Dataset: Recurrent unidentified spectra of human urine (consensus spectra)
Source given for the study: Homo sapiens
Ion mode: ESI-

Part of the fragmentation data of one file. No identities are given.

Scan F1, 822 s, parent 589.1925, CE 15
	154.996 (5%)
	215.017 (10%)
	521.203 (58%)
	543.185 (14%)
	589.191 (100%)

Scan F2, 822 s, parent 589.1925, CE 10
	521.203 (7%)
	543.186 (3%)
	589.191 (100%)

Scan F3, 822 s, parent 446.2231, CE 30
	113.024 (9%)
	174.956 (8%)
	325.202 (43%)
	359.190 (100%)
	446.222 (15%)

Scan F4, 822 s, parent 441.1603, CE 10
	175.025 (1%)
	304.914 (3%)
	372.902 (1%)
	441.159 (100%)

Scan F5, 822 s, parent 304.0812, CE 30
	88.040 (59%)
	146.961 (100%)
	147.045 (10%)
	164.072 (4%)
	174.956 (89%)
	236.093 (63%)

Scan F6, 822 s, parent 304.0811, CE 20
	88.040 (7%)
	146.961 (8%)
	174.956 (90%)
	236.093 (100%)

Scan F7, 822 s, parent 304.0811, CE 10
	174.956 (57%)
	236.093 (100%)
	304.080 (48%)

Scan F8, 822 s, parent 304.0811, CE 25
	88.040 (29%)
	146.961 (33%)
	147.045 (5%)
	174.956 (97%)
	236.093 (100%)

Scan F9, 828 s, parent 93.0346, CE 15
	92.928 (1%)
	93.035 (100%)

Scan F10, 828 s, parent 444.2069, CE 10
	175.024 (1%)
	444.206 (100%)

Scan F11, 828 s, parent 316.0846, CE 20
	112.985 (9%)
	248.096 (100%)

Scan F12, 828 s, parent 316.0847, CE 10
	112.985 (7%)
	248.096 (100%)
	316.084 (23%)

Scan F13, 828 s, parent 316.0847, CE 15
	112.985 (9%)
	248.096 (100%)
	316.084 (4%)

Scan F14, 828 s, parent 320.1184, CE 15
	174.956 (7%)
	183.898 (1%)
	191.111 (2%)
	264.897 (1%)
	276.897 (1%)
	320.118 (100%)

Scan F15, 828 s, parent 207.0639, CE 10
	145.930 (2%)
	161.045 (1%)
	163.847 (1%)
	207.064 (100%)

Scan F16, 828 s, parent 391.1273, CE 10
	113.024 (1%)
	175.025 (1%)
	193.035 (1%)
	271.084 (2%)
	322.888 (2%)
	323.885 (1%)
	327.133 (1%)
	344.866 (1%)
	345.143 (1%)
	355.101 (1%)
	391.126 (100%)

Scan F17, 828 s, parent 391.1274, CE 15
	113.024 (2%)
	171.055 (1%)
	174.956 (1%)
	175.025 (1%)
	193.035 (1%)
	215.129 (1%)
	257.069 (1%)
	271.084 (10%)
	276.882 (1%)
	279.895 (1%)
	322.887 (1%)
	323.885 (1%)
	327.134 (1%)
	344.865 (1%)
	355.102 (1%)
	391.126 (100%)

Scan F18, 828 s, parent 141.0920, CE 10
	123.081 (1%)
	141.092 (100%)

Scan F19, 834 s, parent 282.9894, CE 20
	79.957 (6%)
	102.946 (74%)
	120.957 (10%)
	223.976 (43%)
	238.999 (100%)
	240.003 (7%)
	257.010 (12%)
	282.989 (49%)

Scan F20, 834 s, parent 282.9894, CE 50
	79.957 (59%)
	102.946 (100%)
	120.957 (15%)

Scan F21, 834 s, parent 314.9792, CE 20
	167.034 (25%)
	203.001 (4%)
	246.991 (100%)
	247.995 (7%)
	268.974 (5%)

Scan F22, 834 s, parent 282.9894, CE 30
	79.957 (19%)
	102.946 (100%)
	120.957 (13%)
	223.976 (20%)
	238.999 (12%)

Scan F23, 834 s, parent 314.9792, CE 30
	79.957 (4%)
	96.959 (8%)
	167.034 (100%)
	168.038 (7%)
	203.001 (6%)
	246.991 (28%)

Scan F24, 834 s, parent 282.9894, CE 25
	79.957 (13%)
	102.946 (100%)
	120.957 (17%)
	223.976 (39%)
	238.999 (44%)
	282.989 (10%)

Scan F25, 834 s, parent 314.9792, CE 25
	96.959 (10%)
	167.034 (99%)
	168.038 (6%)
	192.066 (4%)
	203.001 (11%)
	224.984 (5%)
	236.056 (5%)
	246.991 (100%)
	247.995 (7%)
	268.973 (4%)

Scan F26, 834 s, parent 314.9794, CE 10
	246.992 (100%)
	247.995 (7%)
	268.974 (8%)

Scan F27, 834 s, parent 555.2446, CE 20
	113.023 (1%)
	175.023 (1%)
	246.990 (1%)
	261.006 (1%)
	268.973 (2%)
	282.988 (1%)
	555.244 (100%)

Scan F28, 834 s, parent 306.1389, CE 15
	102.957 (1%)
	137.061 (1%)
	174.956 (2%)
	175.959 (2%)
	216.930 (1%)
	248.096 (1%)
	260.932 (1%)
	262.164 (1%)
	278.943 (1%)
	306.138 (100%)

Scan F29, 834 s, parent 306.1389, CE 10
	102.957 (1%)
	137.061 (1%)
	174.956 (1%)
	175.959 (1%)
	216.930 (2%)
	248.096 (1%)
	260.932 (1%)
	262.164 (1%)
	278.943 (1%)
	306.138 (100%)

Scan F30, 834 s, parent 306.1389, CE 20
	102.957 (1%)
	137.061 (1%)
	144.945 (1%)
	174.956 (2%)
	175.960 (2%)
	176.960 (1%)
	214.926 (1%)
	216.930 (1%)
	227.038 (1%)
	248.096 (1%)
	260.932 (1%)
	262.164 (1%)
	278.943 (1%)
	306.138 (100%)

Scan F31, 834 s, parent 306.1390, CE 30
	79.957 (2%)
	80.965 (1%)
	102.957 (1%)
	106.981 (1%)
	116.071 (1%)
	124.007 (3%)
	135.045 (1%)
	137.061 (2%)
	144.945 (2%)
	146.961 (2%)
	147.964 (1%)
	174.956 (1%)
	175.960 (1%)
	214.927 (2%)
	227.072 (1%)
	248.096 (2%)
	260.932 (1%)
	306.138 (100%)

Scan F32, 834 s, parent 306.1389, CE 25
	79.957 (1%)
	102.957 (1%)
	124.007 (1%)
	135.045 (1%)
	137.061 (1%)
	144.945 (2%)
	146.961 (1%)
	174.956 (2%)
	175.959 (2%)
	214.927 (1%)
	227.038 (1%)
	227.072 (1%)
	248.096 (2%)
	260.932 (1%)
	306.138 (100%)

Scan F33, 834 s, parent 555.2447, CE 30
	71.012 (2%)
	75.007 (3%)
	85.028 (2%)
	96.959 (2%)
	113.023 (9%)
	167.033 (2%)
	175.023 (4%)
	186.932 (2%)
	193.034 (3%)
	224.982 (3%)
	246.990 (5%)
	261.006 (3%)
	268.973 (5%)
	269.976 (1%)
	282.988 (4%)
	284.984 (1%)
	538.265 (7%)
	555.244 (100%)

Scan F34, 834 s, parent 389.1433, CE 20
	113.024 (4%)
	321.155 (100%)
	322.159 (7%)
	389.143 (9%)

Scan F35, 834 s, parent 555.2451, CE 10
	246.991 (1%)
	268.973 (1%)
	555.244 (100%)

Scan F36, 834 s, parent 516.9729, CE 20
	246.991 (100%)
	247.994 (6%)
	268.973 (11%)
	437.015 (4%)

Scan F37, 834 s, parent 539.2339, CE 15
	471.245 (100%)
	539.233 (80%)

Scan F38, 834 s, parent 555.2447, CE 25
	113.023 (3%)
	175.023 (2%)
	193.034 (1%)
	246.991 (2%)
	261.006 (2%)
	268.973 (3%)
	282.988 (2%)
	538.265 (1%)
	555.244 (100%)

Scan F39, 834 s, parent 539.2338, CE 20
	471.245 (100%)
	539.233 (12%)

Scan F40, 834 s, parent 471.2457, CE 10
	471.245 (100%)

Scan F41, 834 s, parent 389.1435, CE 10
	320.887 (2%)
	321.155 (43%)
	322.159 (3%)
	389.143 (100%)

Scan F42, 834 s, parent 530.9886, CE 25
	167.034 (14%)
	246.991 (100%)
	247.994 (6%)
	261.007 (23%)
	282.989 (16%)

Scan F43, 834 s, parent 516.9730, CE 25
	167.034 (13%)
	246.991 (100%)
	247.994 (7%)
	268.973 (13%)

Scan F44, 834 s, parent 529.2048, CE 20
	471.245 (28%)
	529.204 (100%)

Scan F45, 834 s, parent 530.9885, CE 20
	246.991 (100%)
	247.994 (6%)
	261.007 (19%)
	282.989 (14%)
	530.988 (4%)

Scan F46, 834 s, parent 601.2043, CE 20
	555.197 (100%)

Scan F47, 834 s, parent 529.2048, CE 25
	471.245 (100%)
	529.204 (52%)

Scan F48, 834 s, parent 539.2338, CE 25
	471.245 (100%)

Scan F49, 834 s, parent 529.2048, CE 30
	471.245 (100%)
	529.203 (7%)

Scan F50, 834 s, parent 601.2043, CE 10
	555.197 (100%)
	601.203 (89%)

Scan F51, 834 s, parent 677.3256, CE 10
	112.985 (1%)
	677.324 (100%)

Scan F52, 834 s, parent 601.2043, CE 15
	555.197 (100%)
	601.203 (10%)

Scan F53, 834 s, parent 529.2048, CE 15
	471.245 (4%)
	529.203 (100%)

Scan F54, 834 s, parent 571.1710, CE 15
	434.873 (2%)
	527.180 (37%)
	571.171 (100%)

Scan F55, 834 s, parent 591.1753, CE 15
	96.960 (30%)
	295.082 (11%)
	545.169 (100%)
	591.173 (26%)

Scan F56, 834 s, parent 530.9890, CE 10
	246.992 (49%)
	247.995 (3%)
	261.007 (7%)
	282.989 (4%)
	530.988 (100%)

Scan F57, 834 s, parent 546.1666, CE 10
	333.171 (1%)
	370.133 (7%)
	546.165 (100%)

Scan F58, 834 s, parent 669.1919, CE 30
	112.985 (8%)
	146.961 (25%)
	174.956 (100%)
	175.098 (6%)

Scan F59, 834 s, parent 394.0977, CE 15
	113.024 (2%)
	175.025 (1%)
	190.928 (1%)
	219.064 (1%)
	314.140 (1%)
	394.097 (100%)

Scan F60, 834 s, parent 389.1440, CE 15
	113.024 (5%)
	321.156 (100%)
	389.144 (44%)

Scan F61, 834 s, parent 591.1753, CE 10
	96.960 (32%)
	295.083 (10%)
	545.169 (62%)
	591.173 (100%)

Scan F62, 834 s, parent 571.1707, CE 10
	178.247 (2%)
	434.872 (1%)
	527.181 (4%)
	571.170 (100%)

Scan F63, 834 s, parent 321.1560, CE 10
	174.956 (2%)
	276.897 (1%)
	321.155 (100%)

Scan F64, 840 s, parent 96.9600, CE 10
	78.959 (4%)
	96.960 (100%)

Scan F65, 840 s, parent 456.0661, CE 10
	320.887 (2%)
	372.112 (1%)
	410.060 (2%)
	456.065 (100%)

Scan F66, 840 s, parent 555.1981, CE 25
	113.024 (4%)
	145.050 (6%)
	158.961 (6%)
	176.971 (1%)
	189.077 (8%)
	193.035 (2%)
	202.987 (31%)
	233.103 (3%)
	247.014 (11%)
	291.040 (6%)
	335.066 (6%)
	379.092 (8%)
	423.119 (6%)
	467.145 (28%)
	471.245 (27%)
	509.192 (2%)
	511.171 (4%)
	555.198 (100%)

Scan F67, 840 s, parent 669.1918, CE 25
	112.985 (9%)
	146.961 (10%)
	174.956 (100%)
	175.098 (6%)

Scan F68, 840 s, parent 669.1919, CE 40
	112.985 (6%)
	118.966 (7%)
	146.961 (100%)
	174.956 (91%)
	175.098 (7%)

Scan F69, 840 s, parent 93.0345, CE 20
	65.039 (1%)
	93.034 (100%)

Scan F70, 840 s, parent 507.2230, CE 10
	471.245 (100%)

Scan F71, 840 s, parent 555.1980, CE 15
	202.987 (2%)
	467.145 (2%)
	471.245 (12%)
	555.198 (100%)

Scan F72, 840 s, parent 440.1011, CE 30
	113.024 (6%)
	174.956 (7%)
	292.156 (7%)
	372.112 (100%)

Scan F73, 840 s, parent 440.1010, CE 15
	304.914 (8%)
	372.112 (100%)
	394.095 (5%)

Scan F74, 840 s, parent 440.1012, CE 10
	304.914 (8%)
	372.112 (100%)
	394.095 (6%)
	440.100 (16%)
